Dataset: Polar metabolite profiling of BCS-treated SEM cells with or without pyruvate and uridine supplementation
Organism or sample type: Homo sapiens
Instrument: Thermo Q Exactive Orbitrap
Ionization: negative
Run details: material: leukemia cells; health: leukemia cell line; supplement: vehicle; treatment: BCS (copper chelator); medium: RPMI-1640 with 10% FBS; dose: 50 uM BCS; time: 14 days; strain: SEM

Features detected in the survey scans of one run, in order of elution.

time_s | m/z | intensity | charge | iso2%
568 | 259.986 | 1.7e5 | - | -
568 | 533.059 | 1.3e5 | - | -
568 | 260.992 | 1.0e5 | - | -
568 | 366.990 | 6.4e4 | - | -
569 | 396.998 | 8.6e5 | 1 | -
569 | 115.076 | 8.2e5 | - | -
569 | 309.019 | 7.8e5 | 1 | -
569 | 392.052 | 5.4e5 | - | -
569 | 226.018 | 3.0e5 | 1 | -
569 | 682.132 | 2.2e5 | 1 | -
569 | 201.982 | 1.8e5 | - | -
569 | 157.051 | 1.7e5 | - | -
569 | 336.020 | 1.3e5 | - | -
569 | 228.997 | 9.7e4 | - | -
569 | 242.176 | 9.0e4 | - | -
569 | 269.248 | 8.2e4 | - | -
569 | 418.980 | 6.7e4 | - | -
569 | 223.134 | 5.9e4 | - | -
569 | 245.039 | 5.8e4 | - | -
570 | 152.989 | 8.6e5 | - | -
570 | 170.009 | 4.7e5 | - | -
570 | 119.035 | 4.5e5 | - | -
570 | 248.973 | 4.0e5 | - | -
570 | 190.036 | 3.3e5 | - | -
570 | 88.004 | 3.3e5 | - | -
570 | 136.040 | 2.6e5 | - | -
570 | 208.986 | 2.3e5 | - | -
570 | 127.999 | 2.0e5 | - | -
570 | 392.036 | 1.9e5 | - | -
570 | 361.022 | 1.9e5 | 1 | -
570 | 327.033 | 1.8e5 | 1 | -
570 | 321.047 | 1.8e5 | - | -
570 | 124.023 | 1.7e5 | - | -
570 | 169.016 | 1.6e5 | - | -
570 | 347.043 | 1.6e5 | - | -
570 | 137.024 | 1.5e5 | - | -
570 | 118.041 | 1.4e5 | - | -
570 | 116.983 | 1.3e5 | - | -
570 | 143.035 | 1.3e5 | - | -
570 | 163.062 | 1.2e5 | - | -
570 | 471.025 | 1.2e5 | - | -
570 | 114.056 | 1.0e5 | - | -
570 | 393.014 | 1.0e5 | - | -
570 | 461.075 | 9.7e4 | - | -
570 | 233.030 | 8.7e4 | - | -
570 | 589.025 | 6.6e4 | - | -
570 | 244.985 | 6.5e4 | - | -
570 | 265.083 | 5.9e4 | - | -
570 | 262.018 | 5.9e4 | - | -
570 | 289.029 | 5.7e4 | - | -
572 | 80.965 | 7.6e5 | - | -
572 | 104.035 | 5.6e5 | - | -
572 | 129.056 | 2.9e5 | - | -
572 | 145.051 | 2.2e5 | - | -
572 | 349.041 | 2.0e5 | - | -
572 | 387.068 | 1.3e5 | - | -
572 | 126.020 | 1.2e5 | - | -
572 | 166.015 | 1.2e5 | - | -
572 | 125.024 | 9.0e4 | - | -
572 | 96.009 | 8.5e4 | - | -
572 | 221.082 | 8.5e4 | - | -
572 | 99.045 | 8.4e4 | - | -
572 | 163.073 | 8.0e4 | - | -
572 | 360.026 | 7.7e4 | - | -
572 | 127.040 | 7.6e4 | - | -
572 | 111.045 | 6.8e4 | - | -
572 | 261.061 | 6.6e4 | - | -
572 | 545.082 | 6.6e4 | - | -
572 | 291.160 | 6.4e4 | - | -
572 | 77.028 | 6.1e4 | - | -
572 | 489.069 | 5.7e4 | - | -
573 | 143.108 | 1.0e6 | - | -
573 | 74.025 | 4.6e5 | - | -
573 | 167.005 | 2.1e5 | - | -
573 | 108.042 | 2.0e5 | - | -
573 | 159.066 | 1.6e5 | - | -
573 | 339.057 | 1.5e5 | 1 | -
573 | 150.002 | 1.4e5 | - | -
573 | 407.027 | 1.4e5 | - | -
573 | 390.998 | 1.1e5 | - | -
573 | 152.035 | 9.4e4 | - | -
573 | 187.061 | 8.5e4 | - | -
573 | 453.014 | 8.0e4 | - | -
573 | 249.062 | 7.6e4 | - | -
573 | 199.134 | 6.6e4 | - | -
573 | 466.988 | 6.1e4 | - | -
573 | 399.078 | 5.8e4 | - | -
574 | 344.061 | 4.5e5 | - | -
575 | 121.029 | 9.0e5 | - | -
575 | 158.127 | 1.7e5 | - | -
575 | 366.068 | 1.6e5 | - | -
575 | 409.008 | 1.6e5 | - | -
575 | 112.999 | 1.0e5 | - | -
575 | 193.008 | 9.0e4 | - | -
575 | 123.015 | 9.0e4 | - | -
575 | 372.039 | 7.8e4 | - | -
575 | 409.099 | 7.6e4 | - | -
575 | 131.023 | 7.1e4 | - | -
575 | 349.019 | 6.5e4 | - | -
575 | 457.056 | 6.3e4 | - | -
576 | 331.054 | 8.6e4 | - | -
576 | 276.072 | 7.3e4 | - | -
576 | 349.059 | 6.7e4 | - | -
576 | 412.064 | 6.5e4 | - | -
576 | 373.060 | 5.6e4 | - | -
576 | 115.076 | 8.7e5 | - | -
576 | 165.019 | 4.3e5 | - | -
576 | 305.051 | 3.6e5 | - | -
576 | 174.964 | 2.5e5 | - | -
576 | 74.991 | 2.5e5 | - | -
576 | 390.080 | 2.1e5 | - | -
576 | 353.054 | 2.0e5 | 1 | 17
576 | 278.998 | 1.9e5 | - | -
576 | 319.048 | 1.5e5 | - | -
576 | 331.047 | 1.4e5 | - | -
576 | 232.082 | 1.3e5 | - | -
576 | 390.049 | 1.3e5 | - | -
576 | 177.092 | 1.1e5 | - | -
576 | 425.003 | 9.6e4 | - | -
576 | 186.026 | 9.6e4 | - | -
576 | 356.977 | 9.0e4 | - | -
576 | 265.020 | 8.9e4 | - | -
576 | 206.031 | 7.7e4 | - | -
576 | 247.046 | 7.6e4 | - | -
576 | 337.012 | 7.4e4 | - | -
576 | 383.085 | 6.9e4 | - | -
576 | 366.042 | 6.8e4 | - | -
576 | 507.079 | 5.8e4 | - | -
576 | 273.092 | 5.8e4 | - | -
577 | 315.081 | 8.4e5 | 1 | 1
577 | 321.095 | 6.9e4 | - | -
578 | 102.056 | 1.2e6 | - | -
578 | 168.028 | 7.0e5 | - | -
578 | 213.982 | 6.1e5 | - | -
578 | 78.959 | 1.4e5 | - | -
578 | 315.069 | 1.2e5 | - | -
578 | 294.083 | 8.6e4 | - | -
578 | 338.073 | 8.4e4 | - | -
578 | 335.079 | 7.5e4 | - | -
578 | 250.093 | 7.0e4 | - | -
578 | 341.073 | 6.9e4 | - | -
578 | 227.165 | 6.6e4 | - | -
578 | 413.066 | 6.0e4 | - | -
579 | 337.063 | 7.5e4 | - | -
579 | 146.000 | 1.4e5 | - | -
579 | 201.113 | 1.4e5 | - | -
579 | 185.112 | 1.2e5 | - | -
579 | 380.047 | 1.1e5 | - | -
579 | 95.014 | 6.5e4 | - | -
579 | 223.134 | 5.7e4 | - | -
579 | 125.061 | 5.7e4 | - | -
580 | 320.063 | 1.2e5 | 1 | -
580 | 137.036 | 1.1e5 | - | -
580 | 358.091 | 9.8e4 | - | -
580 | 159.103 | 7.0e4 | - | -
580 | 100.040 | 6.4e4 | - | -
582 | 329.112 | 3.1e5 | - | -
582 | 261.073 | 1.1e5 | - | -
582 | 115.040 | 3.5e5 | - | -
582 | 535.026 | 2.6e5 | - | -
582 | 114.020 | 1.8e5 | - | -
582 | 436.082 | 1.6e5 | 1 | -
582 | 237.124 | 1.3e5 | - | -
582 | 350.073 | 1.3e5 | - | -
582 | 159.030 | 8.1e4 | - | -
582 | 177.040 | 8.0e4 | - | -
582 | 186.953 | 6.9e4 | - | -
582 | 351.094 | 6.8e4 | - | -
582 | 148.994 | 6.4e4 | - | -
582 | 337.042 | 5.8e4 | - | -
582 | 135.971 | 5.7e4 | - | -
582 | 112.040 | 5.7e4 | - | -
583 | 137.041 | 7.6e5 | - | -
583 | 257.981 | 4.0e5 | 1 | 17
583 | 130.051 | 3.8e5 | - | -
583 | 175.017 | 3.7e5 | - | -
583 | 396.960 | 3.7e5 | - | -
583 | 284.268 | 2.1e5 | - | -
583 | 534.122 | 1.4e5 | 1 | -
583 | 187.098 | 1.3e5 | - | -
583 | 199.134 | 7.4e4 | - | -
583 | 153.092 | 6.4e4 | - | -
583 | 232.946 | 6.2e4 | - | -
583 | 173.118 | 5.8e4 | - | -
585 | 337.094 | 1.8e5 | 1 | -
585 | 78.959 | 7.8e5 | - | -
585 | 167.036 | 8.7e4 | - | -
586 | 168.043 | 9.7e5 | - | -
586 | 435.078 | 7.5e5 | - | -
586 | 122.985 | 4.3e5 | - | -
586 | 280.036 | 3.0e5 | - | -
586 | 152.012 | 2.9e5 | - | -
586 | 242.080 | 2.8e5 | 1 | -
586 | 218.035 | 2.0e5 | - | -
586 | 228.064 | 1.9e5 | - | -
586 | 88.040 | 1.3e5 | - | -
586 | 185.969 | 1.3e5 | - | -
586 | 131.083 | 9.9e4 | - | -
586 | 548.190 | 8.1e4 | - | -
586 | 160.062 | 7.8e4 | - | -
